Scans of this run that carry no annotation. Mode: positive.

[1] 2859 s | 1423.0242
(718.7009, 100%);(720.6935, 90%);(706.6991, 66%);
(704.7064, 61%);(721.7122, 40%);(903.7955, 36%);
(901.7839, 31%);(746.7777, 30%);(705.8350, 23%);
(690.8064, 22%);(904.7224, 20%);(719.7390, 19%);
(889.7915, 19%);(732.7145, 18%);(703.7087, 16%);
(1406.2709, 16%);(1365.1726, 15%);(902.8062, 14%)

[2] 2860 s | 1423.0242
(720.8496, 100%);(903.8746, 89%);(703.6077, 68%);
(718.6062, 48%);(720.1862, 45%);(705.7041, 41%);
(903.1128, 34%);(1405.1636, 25%);(747.0043, 19%);
(901.7725, 18%);(862.8513, 12%);(677.6831, 12%);
(702.5155, 8%);(761.7848, 8%);(706.5325, 8%);
(679.6178, 8%);(691.4829, 7%);(885.9962, 6%)

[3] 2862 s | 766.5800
(625.5556, 100%);(184.0158, 44%);(707.5359, 25%);
(526.3569, 5%);(723.5244, 5%)

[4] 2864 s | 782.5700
(184.0473, 100%);(723.5717, 83%);(627.5970, 72%);
(641.6047, 54%);(599.5400, 15%)

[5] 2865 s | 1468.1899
(747.6693, 100%);(721.6445, 90%);(748.6683, 63%);
(720.6586, 60%);(722.6531, 52%);(746.6814, 52%);
(735.6578, 17%);(761.6680, 15%);(1409.2300, 14%);
(762.6671, 12%);(734.6657, 10%);(930.7399, 9%);
(760.6924, 9%);(904.7122, 8%);(736.6683, 8%);
(905.7800, 6%);(931.7406, 6%);(929.8113, 4%)

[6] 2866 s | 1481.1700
(720.6364, 100%);(721.6150, 91%);(761.6184, 72%);
(760.6194, 61%);(747.6736, 30%);(746.6212, 27%);
(734.6265, 25%);(735.6001, 24%);(775.6666, 15%);
(774.6134, 14%);(944.7867, 11%);(1422.0708, 11%);
(943.7275, 8%);(762.6238, 6%);(748.7164, 5%);
(904.7295, 5%);(719.8030, 4%);(749.6760, 4%)

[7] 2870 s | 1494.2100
(747.6635, 100%);(748.6576, 56%);(746.6601, 56%);
(774.6453, 14%);(760.6481, 14%);(761.6715, 14%);
(720.6385, 13%);(773.6833, 9%);(762.6764, 9%);
(721.6218, 9%);(734.6331, 8%);(931.7523, 7%);
(930.7141, 7%);(1435.3182, 6%);(722.7203, 5%);
(772.6567, 4%);(929.7101, 3%)

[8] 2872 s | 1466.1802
(746.6614, 100%);(720.6364, 89%);(760.6244, 15%);
(734.6493, 14%);(747.6440, 8%);(929.7947, 7%);
(1407.2114, 7%);(903.6917, 6%);(721.6299, 5%);
(719.6892, 4%);(745.7781, 4%);(748.7544, 3%)

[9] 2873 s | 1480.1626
(720.6398, 100%);(760.6160, 79%);(746.6431, 30%);
(734.6262, 30%);(774.6863, 15%);(943.6996, 10%);
(1421.2219, 7%);(748.6470, 7%);(747.6473, 7%);
(761.6170, 5%);(721.6481, 5%);(719.7885, 4%);
(733.6617, 4%);(762.5945, 3%)

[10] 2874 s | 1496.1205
(748.6737, 100%);(749.6625, 70%);(747.6492, 67%);
(746.6487, 31%);(762.6466, 31%);(750.6785, 29%);
(761.6500, 29%);(775.6617, 28%);(721.7417, 28%);
(735.6843, 23%);(776.6446, 21%);(774.7446, 21%);
(720.7059, 21%);(722.7252, 20%);(736.6656, 18%);
(1437.2812, 17%);(734.6113, 15%);(763.6650, 14%)

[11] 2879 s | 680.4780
(662.5980, 100%);(663.5466, 76%);(624.5013, 45%);
(608.1038, 22%);(584.2362, 16%);(626.2076, 7%);
(311.3188, 6%);(506.4706, 5%);(625.5017, 5%);
(552.3663, 4%);(174.0489, 3%)

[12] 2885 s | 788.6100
(184.0583, 100%);(603.5834, 27%);(185.0319, 16%);
(186.0764, 5%)

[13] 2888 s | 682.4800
(502.5301, 100%);(264.2149, 72%);(584.5242, 49%);
(562.5653, 41%);(664.5995, 35%);(665.5873, 30%);
(520.6088, 16%);(442.3068, 12%);(441.3316, 11%);
(682.4748, 11%);(504.6559, 9%);(558.6935, 9%);
(673.5865, 9%);(626.4631, 7%);(536.6804, 7%);
(311.2988, 7%);(280.3121, 7%);(279.2987, 6%)

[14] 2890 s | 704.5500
(184.0728, 100%);(340.2917, 43%);(341.2944, 30%);
(339.2884, 26%);(365.2632, 9%);(185.0765, 9%);
(364.2598, 5%);(366.2664, 5%);(267.2871, 4%);
(266.2833, 4%)

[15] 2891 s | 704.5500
(365.2794, 100%);(364.2727, 66%);(366.2740, 60%);
(686.6057, 32%);(340.3041, 27%);(341.2998, 18%);
(184.0348, 17%);(339.2957, 17%);(563.5978, 6%);
(391.2847, 4%);(392.2977, 3%)

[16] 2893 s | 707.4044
(184.0139, 100%);(351.3307, 67%);(690.4154, 35%);
(321.9911, 21%);(333.3188, 17%);(185.0057, 15%);
(689.7732, 7%);(566.6050, 4%)

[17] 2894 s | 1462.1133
(744.6589, 100%);(718.6130, 94%);(746.6761, 45%);
(716.6130, 28%);(758.7487, 18%);(720.7091, 16%);
(1403.2709, 15%);(732.6829, 14%);(742.6067, 13%);
(901.6498, 9%);(730.6544, 6%);(692.6912, 5%);
(760.7641, 5%);(706.5690, 5%);(743.5858, 4%);
(745.5934, 4%);(719.4222, 4%);(842.5782, 4%)

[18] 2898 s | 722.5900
(184.0473, 100%);(185.0428, 32%);(663.4749, 22%);
(186.0301, 13%);(364.2719, 6%)

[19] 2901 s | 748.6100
(184.0232, 100%);(185.0122, 24%);(186.0263, 10%);
(364.2411, 9%);(385.2630, 3%)

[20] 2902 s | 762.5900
(184.0456, 100%);(185.0464, 25%);(186.0336, 10%)

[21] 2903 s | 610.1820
(355.0690, 100%);(285.0089, 35%);(221.0838, 24%);
(299.0608, 18%);(239.0943, 15%);(149.0446, 14%);
(497.2710, 11%);(400.9838, 11%);(281.0505, 10%);
(418.9945, 7%);(415.0347, 6%);(496.2686, 6%);
(344.9748, 5%);(167.0551, 4%);(91.0572, 4%);
(498.2726, 4%);(441.2083, 4%)

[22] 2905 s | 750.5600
(364.2686, 100%);(390.2938, 73%);(392.2851, 53%);
(387.2819, 49%);(732.5811, 35%);(707.5360, 32%);
(184.0106, 21%);(361.2700, 18%);(359.2481, 17%);
(609.5407, 16%);(185.0390, 11%);(365.2690, 7%);
(186.0419, 7%)

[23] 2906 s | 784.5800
(184.0360, 100%);(724.5585, 17%);(725.5579, 13%);
(643.6136, 5%);(185.0239, 4%);(629.6005, 4%)

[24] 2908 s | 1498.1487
(734.7601, 100%);(762.6393, 67%);(749.5602, 55%);
(751.8402, 53%);(732.7932, 52%);(735.9340, 52%);
(747.6366, 50%);(796.6283, 42%);(748.7623, 42%);
(736.8103, 39%);(766.6376, 37%);(737.6952, 36%);
(721.6426, 36%);(775.7078, 35%);(763.8712, 35%);
(792.6359, 33%);(777.7322, 31%);(722.7782, 27%)

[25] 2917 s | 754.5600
(393.3083, 100%);(392.3210, 65%);(394.2814, 57%);
(613.5854, 48%);(736.6143, 31%);(362.2822, 27%);
(363.2835, 17%);(361.2749, 15%);(365.2711, 6%);
(695.5270, 5%);(364.2709, 4%);(390.3168, 4%)

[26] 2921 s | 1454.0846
(720.6484, 100%);(734.6121, 87%);(747.6735, 21%);
(721.6479, 21%);(748.7024, 19%);(733.5658, 14%);
(722.6599, 11%);(736.6232, 10%);(917.7592, 9%);
(735.5944, 9%);(1395.1757, 8%);(746.7199, 7%);
(719.7025, 7%);(718.9457, 6%);(707.7244, 5%);
(708.7288, 5%);(903.7756, 5%);(762.7328, 5%)

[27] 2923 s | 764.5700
(184.0728, 100%);(185.0767, 20%);(186.0773, 19%);
(102.1274, 18%);(124.9994, 5%);(187.0810, 4%)

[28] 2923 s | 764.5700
(378.2682, 100%);(623.5479, 71%);(184.0226, 67%);
(387.3043, 44%);(406.3173, 40%);(746.5980, 25%);
(184.9975, 17%);(186.1101, 13%);(359.2301, 11%);
(579.5796, 10%);(404.3332, 7%);(392.2885, 6%);
(379.4173, 4%);(373.3381, 3%);(609.6723, 3%);
(705.6069, 3%)

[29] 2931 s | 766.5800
(625.5764, 100%);(184.0201, 46%);(378.2909, 38%);
(611.5844, 32%);(389.3146, 15%);(707.5472, 12%);
(406.3257, 10%);(748.6116, 8%);(390.2824, 8%);
(526.3642, 5%)

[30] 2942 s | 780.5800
(184.0730, 100%);(388.2917, 26%);(389.2950, 19%);
(387.2884, 14%);(295.3189, 7%);(393.2948, 7%);
(95.0855, 6%);(392.2909, 6%);(294.3145, 4%);
(91.0542, 4%);(93.0700, 4%);(119.0853, 4%);
(133.1011, 4%);(107.0854, 4%);(394.2962, 4%);
(121.1014, 3%)

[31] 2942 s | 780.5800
(393.3105, 100%);(392.3228, 69%);(394.3012, 54%);
(388.3156, 44%);(639.6211, 42%);(762.6583, 33%);
(389.3036, 29%);(387.3063, 24%);(419.3147, 11%);
(611.5866, 8%);(420.3310, 7%);(184.0142, 7%);
(418.3344, 6%);(721.5167, 5%);(638.6092, 4%);
(761.7374, 3%)

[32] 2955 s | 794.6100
(184.0636, 100%);(653.6121, 72%);(735.6019, 18%);
(526.3871, 8%);(185.0281, 3%)

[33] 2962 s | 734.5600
(184.0381, 100%);(294.3096, 24%);(185.0135, 3%)

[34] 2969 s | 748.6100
(184.0532, 100%);(364.2663, 51%);(185.0196, 24%);
(385.2685, 22%);(730.5779, 10%);(186.0474, 8%);
(607.5787, 5%);(390.2865, 3%)

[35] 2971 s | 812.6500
(184.0244, 100%);(753.5946, 51%);(627.5609, 47%);
(752.6103, 47%);(794.7165, 16%);(185.0367, 12%);
(628.5627, 8%);(629.5784, 7%);(751.6771, 4%)

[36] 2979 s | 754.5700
(613.5847, 100%);(393.3128, 46%);(392.3162, 30%);
(394.3233, 26%);(736.5936, 15%);(362.2844, 12%);
(363.2891, 8%);(361.2842, 7%);(418.3223, 4%);
(390.3068, 4%);(614.2523, 3%)

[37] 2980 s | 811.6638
(751.5614, 100%);(752.5635, 85%);(184.0061, 70%);
(627.5726, 18%);(628.5674, 16%);(793.6900, 13%)

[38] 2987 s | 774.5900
(184.0392, 100%);(731.5758, 37%);(633.6261, 13%);
(184.9868, 13%);(390.2686, 9%);(385.3035, 5%)

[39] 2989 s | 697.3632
(323.3024, 100%);(680.2988, 71%);(340.0294, 22%);
(305.2861, 16%);(641.4595, 5%)

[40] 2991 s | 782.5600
(641.6336, 100%);(723.5552, 94%);(184.0311, 67%);
(599.5306, 17%);(627.6201, 14%);(640.6913, 12%);
(639.6326, 7%);(722.5933, 5%)

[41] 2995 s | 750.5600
(364.2626, 100%);(390.2704, 71%);(392.2912, 48%);
(387.3029, 46%);(732.5961, 33%);(707.5439, 25%);
(361.3402, 18%);(609.5588, 16%);(359.2623, 13%);
(365.2151, 6%);(184.0215, 4%);(266.3354, 3%)

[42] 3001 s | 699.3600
(682.3223, 100%);(323.3060, 71%);(325.3226, 36%);
(324.3014, 32%);(342.0176, 14%);(340.0401, 13%);
(681.1393, 9%);(341.1721, 7%)

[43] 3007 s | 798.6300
(184.0233, 100%);(657.6070, 68%);(185.0152, 12%);
(656.6263, 7%);(755.5522, 6%);(655.6129, 5%);
(739.5721, 3%)

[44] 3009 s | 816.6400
(184.0061, 100%);(185.0023, 22%);(631.6154, 11%);
(432.4171, 9%);(757.5421, 8%);(186.0064, 6%)

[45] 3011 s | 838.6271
(184.0038, 100%);(653.5994, 86%);(778.6181, 11%);
(779.5829, 5%);(184.8853, 5%);(654.6410, 3%)

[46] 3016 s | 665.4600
(553.3335, 100%);(552.3304, 43%);(609.3961, 29%);
(497.2708, 20%);(496.2678, 14%);(608.3927, 6%);
(551.3283, 5%)

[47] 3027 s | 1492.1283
(760.6456, 100%);(732.6189, 74%);(746.7409, 73%);
(605.5898, 22%);(774.7862, 16%);(788.7463, 16%);
(734.6797, 14%);(772.7568, 9%);(758.6160, 9%);
(704.5822, 9%);(972.8857, 8%);(1433.1655, 8%);
(786.5841, 8%);(720.7659, 7%);(971.8704, 7%);
(748.6689, 6%);(747.7202, 6%);(718.6294, 5%)

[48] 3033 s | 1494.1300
(760.6246, 100%);(734.6809, 82%);(706.6157, 35%);
(762.7296, 31%);(788.6090, 30%);(732.6754, 26%);
(774.6283, 21%);(748.6957, 20%);(733.6050, 19%);
(747.7297, 16%);(943.7289, 15%);(761.6127, 15%);
(746.6581, 10%);(605.6740, 8%);(917.8132, 7%);
(971.8252, 5%);(607.6037, 5%);(972.7656, 5%)

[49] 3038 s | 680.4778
(624.4267, 100%);(662.4830, 50%);(311.3349, 41%);
(663.5504, 20%);(623.4390, 17%);(568.4028, 8%);
(474.2823, 7%);(184.0693, 7%);(606.6104, 7%);
(537.4961, 7%);(185.1981, 6%);(500.5341, 6%);
(370.3900, 6%);(323.2883, 5%);(625.6914, 4%);
(582.4701, 4%);(295.3045, 4%);(341.7877, 3%)

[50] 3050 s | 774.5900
(184.0484, 100%);(633.6385, 23%);(731.5790, 11%);
(184.9913, 9%);(390.2876, 9%);(385.3030, 3%);
(605.6149, 3%);(632.6321, 3%)

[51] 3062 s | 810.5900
(183.9805, 100%);(751.5539, 85%);(627.5532, 16%);
(750.6005, 12%);(625.5486, 8%);(669.5959, 6%);
(184.8247, 6%);(655.5920, 4%)

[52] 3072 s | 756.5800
(184.0730, 100%);(364.2918, 40%);(365.2947, 24%);
(363.2887, 23%);(393.2958, 10%);(95.0855, 8%);
(295.3177, 6%);(294.3154, 6%);(392.2919, 6%);
(146.9813, 5%);(394.2971, 5%);(121.1010, 4%);
(93.0701, 4%);(109.1008, 4%);(107.0854, 3%)

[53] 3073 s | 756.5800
(393.2999, 100%);(392.3132, 66%);(394.3135, 56%);
(364.3062, 38%);(738.6516, 34%);(365.2994, 31%);
(615.6162, 30%);(697.5493, 20%);(363.2946, 17%);
(184.0382, 13%);(366.2563, 5%)

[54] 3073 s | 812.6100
(627.5804, 100%);(184.0115, 90%);(752.5748, 22%);
(753.5897, 15%);(184.9629, 9%);(628.5910, 5%);
(794.7336, 5%);(725.6647, 3%)

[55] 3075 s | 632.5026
(503.2843, 100%);(615.5150, 42%);(559.2598, 40%);
(614.7768, 33%);(577.4165, 31%);(447.1471, 31%);
(265.2529, 15%);(293.2391, 13%);(347.2944, 11%);
(613.8571, 9%);(341.3802, 8%);(266.2284, 7%);
(557.7398, 6%);(349.2926, 6%);(264.2974, 6%);
(597.4314, 6%);(342.3262, 6%);(502.2162, 6%)

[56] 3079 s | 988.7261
(970.7744, 100%);(972.0361, 49%);(646.7844, 43%);
(808.7429, 27%);(953.7740, 26%);(907.6288, 22%);
(406.2071, 19%);(601.6459, 19%);(942.7184, 19%);
(577.6910, 18%);(566.3585, 18%);(690.7277, 17%);
(603.6157, 17%);(929.9354, 16%);(705.0242, 15%);
(899.7372, 14%);(541.6115, 13%);(963.3065, 13%)

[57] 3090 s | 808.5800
(184.0278, 100%);(749.5521, 59%);(667.6329, 11%);
(625.5731, 10%);(639.6312, 7%);(628.5607, 7%);
(391.3102, 5%);(790.7615, 5%);(418.3591, 4%);
(750.5983, 3%);(390.2802, 3%);(646.6913, 3%)

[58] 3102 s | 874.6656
(184.0609, 100%);(689.6927, 86%);(733.6971, 11%);
(564.5136, 4%)

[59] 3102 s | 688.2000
(361.0254, 100%);(363.0224, 42%);(357.0670, 38%);
(343.0152, 37%);(362.0262, 37%);(360.0283, 35%);
(149.0443, 31%);(359.0316, 30%);(221.0838, 24%);
(227.0390, 22%);(223.0789, 20%);(344.0156, 19%);
(225.0433, 18%);(358.0674, 17%);(91.0573, 16%);
(355.0695, 15%);(341.0187, 15%);(356.0709, 14%)

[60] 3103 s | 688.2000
(431.0979, 100%);(433.0924, 84%);(432.0876, 56%);
(430.1376, 24%);(357.0548, 18%);(343.0068, 15%);
(429.1041, 13%);(358.0590, 11%);(359.0587, 10%);
(344.9952, 7%);(344.0849, 7%);(356.0789, 7%);
(342.0196, 6%);(355.0779, 5%);(341.0142, 4%);
(671.3867, 4%);(449.1041, 4%)

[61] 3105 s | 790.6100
(605.5816, 100%);(184.0265, 49%);(649.5579, 13%);
(185.0250, 12%);(186.0150, 4%)

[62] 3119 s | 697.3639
(323.3329, 100%);(680.3818, 67%);(641.5339, 33%);
(340.0126, 26%);(679.6882, 15%);(305.2747, 15%);
(573.5950, 4%)

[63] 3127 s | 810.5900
(183.9928, 100%);(751.5410, 61%);(669.6170, 15%);
(750.5427, 12%);(627.5668, 11%);(625.5416, 9%);
(655.5908, 6%);(184.9942, 4%)

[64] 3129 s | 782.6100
(393.3077, 100%);(392.3197, 71%);(723.5258, 54%);
(394.3278, 49%);(390.3369, 42%);(184.0544, 34%);
(391.3423, 26%);(764.6501, 24%);(389.3390, 22%);
(641.6315, 20%);(599.5585, 10%);(763.6608, 6%);
(627.5876, 4%);(602.6407, 4%)

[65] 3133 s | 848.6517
(184.0115, 100%);(707.6277, 59%);(788.6167, 10%);
(789.6453, 6%);(663.6987, 5%);(184.8577, 4%);
(526.4457, 3%)

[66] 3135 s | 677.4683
(565.3435, 100%);(509.2809, 29%);(439.2031, 16%);
(621.4095, 11%);(383.1435, 9%);(449.1513, 5%);
(143.1166, 5%);(306.2483, 5%);(268.9462, 4%);
(130.0074, 4%);(250.7355, 4%);(262.0210, 4%)

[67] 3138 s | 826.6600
(627.5794, 100%);(184.0452, 90%);(185.0271, 19%);
(783.5963, 12%);(685.6606, 11%);(767.5944, 11%);
(664.6810, 5%);(641.6505, 5%);(186.0231, 5%);
(766.5859, 4%);(808.7734, 3%);(784.5476, 3%)

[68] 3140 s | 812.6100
(627.5822, 100%);(184.0091, 65%);(753.6204, 13%);
(752.5726, 11%);(184.9836, 5%);(605.5905, 3%)

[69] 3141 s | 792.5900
(651.5772, 100%);(184.0389, 74%);(607.6130, 28%);
(406.3329, 18%);(387.3019, 6%);(733.5658, 6%);
(606.6102, 5%);(185.0060, 4%);(774.5959, 4%);
(652.2486, 4%);(605.5803, 4%);(637.5929, 3%);
(432.3416, 3%)

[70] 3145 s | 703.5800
(184.0442, 100%);(364.2760, 52%);(365.2863, 48%);
(685.6305, 30%);(339.2761, 13%);(340.2740, 13%);
(647.5466, 5%)

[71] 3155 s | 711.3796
(337.3537, 100%);(694.3058, 67%);(340.0364, 22%);
(319.3076, 21%);(655.6245, 8%)

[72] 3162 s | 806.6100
(392.2849, 100%);(415.3387, 54%);(421.3412, 43%);
(788.6724, 32%);(420.3496, 29%);(422.3412, 25%);
(446.3442, 22%);(184.0392, 16%);(418.3135, 13%);
(665.6389, 13%);(386.2794, 13%);(387.2845, 9%);
(385.2672, 8%);(392.9264, 5%);(389.3046, 4%);
(747.5515, 4%);(361.3475, 4%);(294.3067, 3%)

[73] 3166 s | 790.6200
(605.5864, 100%);(184.0310, 32%);(649.5714, 10%);
(185.0020, 8%);(606.2547, 4%)

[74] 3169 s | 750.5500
(184.0730, 100%);(185.0766, 25%);(186.0775, 11%);
(387.2887, 4%)

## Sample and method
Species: Homo sapiens
Instrument: LTQ Orbitrap Velos
Preparation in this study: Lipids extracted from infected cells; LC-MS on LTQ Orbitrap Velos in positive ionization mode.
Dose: MOI 5
Material: cells
Strain: 2B4
Method: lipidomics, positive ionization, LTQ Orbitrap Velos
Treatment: mock infection
Time: 48 h post-infection
Dataset: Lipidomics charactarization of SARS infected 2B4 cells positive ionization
